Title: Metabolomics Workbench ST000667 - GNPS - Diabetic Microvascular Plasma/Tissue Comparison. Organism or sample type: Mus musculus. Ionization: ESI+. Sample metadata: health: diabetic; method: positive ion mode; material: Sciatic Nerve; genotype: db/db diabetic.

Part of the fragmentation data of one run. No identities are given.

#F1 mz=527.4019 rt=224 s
527.4036;100 518.8882;47 133.0856;11 89.0603;9 177.1132;8 384.2376;4 392.7539;3 71.0896;3 199.1257;3 243.1519;3 503.3137;3 221.1361;2 327.9707;2 510.3661;2 510.3833;2 328.2066;2.

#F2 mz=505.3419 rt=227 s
496.8752;100 505.3387;84 447.2985;39 89.0599;31 362.2224;28 355.0103;23 133.0844;23 59.0640;22 400.9248;16 370.7375;16 362.9365;16 309.1857;12 177.1192;9 199.1265;9 230.1466;9 85.1039;9 322.9120;8 221.1409;8 116.9745;8 447.3991;7 444.9814;7 432.3599;7.

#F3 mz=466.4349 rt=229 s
466.4367;100 59.0628;46 257.9688;5 195.0341;3.

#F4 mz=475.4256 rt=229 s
475.4257;100 402.3378;33 419.2282;14 123.1175;7 363.1754;6 195.0410;6 402.2246;4 336.2909;4 251.0443;4 384.3343;4 307.1130;3 374.3414;2 361.3331;2 307.0972;2 196.0376;2.

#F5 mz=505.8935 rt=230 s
447.2975;100 496.8847;71 497.3705;53 123.1169;33 133.0878;21 341.9218;17 89.0584;12.

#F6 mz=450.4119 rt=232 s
347.3174;100 433.3926;55 390.2594;44 59.0622;24 329.9538;22 151.0940;21 341.0522;19 89.0600;19 133.0907;11 433.1973;9 347.3456;8 329.3133;8 123.1199;7 299.0589;5 283.2650;5.

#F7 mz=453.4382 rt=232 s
259.0655;100 410.4135;74 59.0616;69 217.0163;63 436.3578;49 239.1553;41 436.3829;33 453.4362;28 393.2403;23 210.1857;23 289.0484;20 217.0055;17 435.4076;16 349.0522;7 240.1535;6 128.9526;4.

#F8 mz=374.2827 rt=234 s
374.2852;100 357.2944;24 313.9377;22 357.2733;4.

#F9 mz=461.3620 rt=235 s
461.3618;100 452.8514;39 356.9807;38 452.8432;27 133.0891;26 177.1131;19 221.1265;16 444.2506;15 320.9620;13 296.9673;13 243.1512;11 400.9870;11 388.3453;11 89.0634;10 338.8803;10 318.2031;10 314.9738;10 128.9533;8 399.0154;7 388.3209;6 234.8993;6 195.0409;5.

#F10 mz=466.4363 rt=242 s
466.4359;100 59.0631;39 195.0332;8 431.2908;6 294.3291;4 389.3097;3.

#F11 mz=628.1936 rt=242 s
371.1018;100 355.0699;88 628.1923;47 445.1204;25 223.0638;23 281.0508;17 341.0181;17 429.0882;17 266.9984;16 207.0320;5 297.0789;5 285.0117;5.

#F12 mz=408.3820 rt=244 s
149.0233;100 391.2856;35 408.3865;19 391.3566;19 167.0339;13 279.1590;11 113.1350;5.

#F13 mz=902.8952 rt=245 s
885.3643;100 886.3685;46 767.2894;15 807.3207;11 689.2421;6 649.2111;5.

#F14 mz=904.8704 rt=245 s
887.3716;100 885.3652;17 769.2952;7 886.3663;6 888.3748;6 809.3265;6.

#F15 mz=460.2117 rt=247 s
119.0865;100 91.0563;51 149.0221;34 377.0514;32 453.0820;17 375.1227;14 279.0763;14 377.0678;12 317.0844;11 417.0733;6 215.0423;6.

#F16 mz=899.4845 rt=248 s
891.3699;100 891.4001;41 888.3966;12 689.2549;8 890.3622;6.

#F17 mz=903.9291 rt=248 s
886.3675;100 887.3723;21 885.3657;12 768.2917;10 808.3219;7 888.3744;6.

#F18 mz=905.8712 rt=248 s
888.3769;100 886.3700;39 885.3674;26 887.3741;18 905.8770;11 770.2921;6 810.3265;5.

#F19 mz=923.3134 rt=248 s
923.3210;100 885.3622;74 886.3712;21 902.3931;7 903.4090;6 649.2076;4 767.2745;4 767.3129;3 908.3337;3.

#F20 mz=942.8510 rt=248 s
904.3423;100 885.3621;57 552.4102;41 552.4364;9 908.3541;6 934.3508;5 59.0619;5.

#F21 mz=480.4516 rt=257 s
480.4526;100 59.0637;45 223.0667;45 281.0521;41 463.1432;32 355.0670;31 445.3915;31 463.3900;31 339.2852;28 445.1310;27 195.0388;24 207.0329;23 373.0923;22 286.3122;19 297.0851;15 196.0507;14 341.0238;12 462.2803;11 127.0759;10 382.0721;10 317.2855;9 299.0650;8.

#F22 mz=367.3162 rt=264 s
367.3165;100 173.0788;18 220.9711;17 263.0240;14 59.0622;7 318.3034;7 307.9762;7 206.1902;5 59.0676;5 307.2708;3 279.2717;3 263.0120;3 247.0045;3 173.0914;2.

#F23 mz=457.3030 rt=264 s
396.9893;100 457.3015;75 314.9910;60 256.9665;56 232.9830;46 217.0162;45 424.3333;26 59.0616;25 239.0062;17 399.0937;13 250.9908;13 316.9797;11 311.0184;11 377.2675;10 292.9990;9 354.9830;9 195.0418;9 293.0159;8 276.9358;8 333.0047;6 274.9676;5.

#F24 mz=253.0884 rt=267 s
195.0364;100 116.9682;66 59.0631;41 253.0899;11 134.9779;6.

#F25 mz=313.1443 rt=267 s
313.1436;100 149.0216;61 91.0547;54 205.0815;41 239.0925;12.

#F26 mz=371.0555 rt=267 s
371.0521;100 195.0358;86 116.9689;70 310.9946;33 59.0635;26 329.0028;16 232.9846;13 184.8544;12 312.3306;10 182.8385;8 148.8885;7.

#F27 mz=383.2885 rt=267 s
383.2938;100 279.0074;34 325.2794;22 296.9643;14 275.0131;13 135.1219;12 81.0717;12 130.9354;12 59.0630;11 172.9430;11 71.0905;9 256.9417;9 240.9795;8 202.9664;8 130.9293;6 157.1038;3.

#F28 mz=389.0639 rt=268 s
195.0364;100 116.9690;42 371.0549;20 389.0623;8 134.9789;5.

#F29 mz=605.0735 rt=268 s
411.0487;100 217.0180;96 605.0713;12 226.1687;11 374.8505;5.

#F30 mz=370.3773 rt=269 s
59.0628;100 353.3453;40 370.3788;27 353.3058;21 233.2218;17 85.1051;10 71.0873;9 109.0665;6 107.0931;6 335.3047;5 312.3420;5 227.1292;4.

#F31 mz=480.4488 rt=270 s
420.3314;100 281.0443;36 223.0647;35 445.3893;34 480.4471;34 283.0462;31 438.3458;26 339.2964;23 357.0754;20 299.0822;19 463.3574;16 378.3207;15 373.0946;11 195.0309;10 127.0738;10 360.3047;9 463.1235;8 445.1213;8 59.0626;8 372.9814;7 373.1176;7 207.0280;7.

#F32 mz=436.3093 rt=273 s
436.3096;100 376.2876;59 394.3003;25 374.2757;9.

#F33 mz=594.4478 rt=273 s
594.4432;100 256.9661;54 184.0728;35 576.5128;17 534.2700;13 534.2892;12 274.9735;10 487.0507;9 576.2476;8 505.0816;6 552.2771;5 533.4647;3.

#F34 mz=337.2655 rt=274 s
279.0938;100 201.0420;28 216.9565;24 59.0632;17 256.9617;16 98.9764;13.

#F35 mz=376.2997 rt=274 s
376.2943;100 374.2732;17 341.3257;11 341.2709;6 255.9542;5 95.0504;2 182.1866;2 256.9633;1.

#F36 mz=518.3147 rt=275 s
360.3251;100 518.3143;71 180.9775;24 445.3828;24 444.3818;19 123.1168;9 458.2840;7 198.9941;7.

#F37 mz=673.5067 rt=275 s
184.0716;100 335.1200;63 336.1241;42.

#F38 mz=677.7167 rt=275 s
339.3453;100 338.3419;58 340.3486;50 322.3181;14 321.3160;6 304.3090;6 323.3201;6 303.3034;4.

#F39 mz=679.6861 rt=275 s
340.3485;100 339.3467;71 341.3523;38 679.6764;36 517.4706;28 341.0894;19 338.3382;18 342.0878;15 323.3217;13 511.2668;9 321.3162;9 324.3251;7 367.2766;6 342.3629;6 303.3117;5 617.2793;5.

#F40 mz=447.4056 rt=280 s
195.0357;100 253.0879;56 447.3995;36 371.0594;26 116.9676;18 59.0635;18 389.0685;8 152.9928;7 134.9813;4.

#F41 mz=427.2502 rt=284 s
427.2529;100 179.0019;21 194.9941;18 164.9859;8 180.9810;8 364.9585;7 262.9799;6 320.9151;6 217.0222;6 247.0650;6 261.0775;4 210.9926;4 344.9831;4 240.9098;4 397.0353;4 296.9360;3 195.0349;3 341.0321;3 196.9791;2 232.9971;2 213.0255;2 366.9579;2.

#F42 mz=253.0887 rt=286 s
195.0354;100 116.9680;77 59.0630;40 253.0885;18 134.9807;7 88.9371;4.

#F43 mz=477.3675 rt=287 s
477.3634;100 59.0625;87 195.0328;4.

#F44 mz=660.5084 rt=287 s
184.0737;100 660.5060;71 621.3138;15 223.0566;8 453.1187;8 124.9936;5 509.2092;4.

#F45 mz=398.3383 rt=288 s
398.3420;100 381.3334;18 381.3803;11 123.1171;5 257.9609;5 59.0630;5 217.0169;5 338.3480;5 275.9596;4 381.2869;3 294.9165;3 111.1154;3 338.3367;2 83.0921;2 149.1368;2 123.1260;2 81.0726;1 253.2710;1.

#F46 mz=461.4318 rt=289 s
384.3188;100 461.4275;38 398.3633;26 159.0675;24 59.0625;19 426.3836;16 341.2292;11 195.0366;10 252.9470;7 301.1391;5 282.9749;5.

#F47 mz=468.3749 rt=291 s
283.1792;100 468.3789;81 410.3072;81 451.3561;64 283.1687;51 133.0873;47 89.0616;28 195.0352;21 191.1073;21 451.3824;16 59.0638;14.

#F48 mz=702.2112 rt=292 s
702.2080;100 355.0679;67 371.1006;57 429.0889;41 445.1183;41 341.0174;25 281.0509;16 667.1708;14 223.0635;13 266.9990;10 297.0822;9 359.0284;4 299.0624;4 519.1343;4 285.0079;3 315.0948;3.

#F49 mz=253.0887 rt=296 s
195.0364;100 116.9688;68 59.0630;42 253.0880;13 134.9792;7.

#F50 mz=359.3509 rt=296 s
342.0973;100 136.9316;70 238.9953;64 257.0104;43 316.9654;33 234.9145;18 178.9738;17 153.0624;15 239.0337;14 299.0060;12 299.0230;12 216.9465;10 217.0287;10 118.9165;8 256.9598;8 196.9437;7 298.9576;6 128.9582;5.

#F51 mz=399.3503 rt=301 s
399.3492;100 338.9625;85 299.1622;81 199.0722;46 255.1945;27 356.9804;26 256.9697;18 59.0639;15 381.3516;12 129.0481;9 101.0958;9 339.0562;7 57.0720;7 83.0869;7 234.9949;6 232.9613;6 214.9491;6 353.3128;5 256.9622;5 381.3168;5 55.0579;5 145.1026;5.

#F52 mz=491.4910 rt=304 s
491.4901;100 59.0634;15 418.4032;9 352.3604;5 474.4584;5 195.0453;2 335.3235;2 431.0598;1 123.1101;1 237.0787;1 223.1368;1 418.3630;1.

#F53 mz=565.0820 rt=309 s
371.0547;100 195.0368;28 329.0094;15 565.0814;11 310.9941;8.

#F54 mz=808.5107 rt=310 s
623.4997;100 808.5052;80 339.2823;10.

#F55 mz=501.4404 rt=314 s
501.4411;100 59.0627;35 217.0178;30 396.9862;17 314.9885;15 354.9774;14 441.3018;13 466.2916;12 397.0326;12 397.0135;9 307.2299;7 484.3622;6 272.9745;5 195.0395;5 441.9781;4 440.9542;4 69.0468;4 428.3553;4 333.0296;4 291.0129;4 484.3110;3 441.1047;3.

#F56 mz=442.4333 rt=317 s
59.0629;100 425.3382;98 425.2975;81 407.3412;38 407.4223;29 175.1328;6 161.8465;6.

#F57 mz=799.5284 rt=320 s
799.5231;100 411.0474;50 217.0181;22 605.0674;10 540.5320;9 680.4260;7 444.2240;6 740.4409;6 782.5460;6 702.6039;5 520.4937;5 522.5131;3 519.4930;2 184.0723;2 650.4030;2 605.4780;2.

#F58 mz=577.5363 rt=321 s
519.4883;100 446.3976;8 380.3512;5 420.7912;4.

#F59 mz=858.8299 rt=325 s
519.4879;100 673.5157;22 798.4630;7 711.4238;6.

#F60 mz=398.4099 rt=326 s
59.0627;100 340.3549;28 398.4065;20 59.0897;4.

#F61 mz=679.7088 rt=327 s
340.3545;100 679.7037;33 184.0732;26 517.4796;18 185.0782;8.

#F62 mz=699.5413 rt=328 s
699.5319;100 640.4565;27 505.5168;11 505.4853;5 389.3588;3 59.0639;2 340.3621;1 253.0907;1.

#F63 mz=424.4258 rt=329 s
59.0627;100 424.4247;39 239.1464;15 364.2510;9 407.3385;7 133.0858;6.
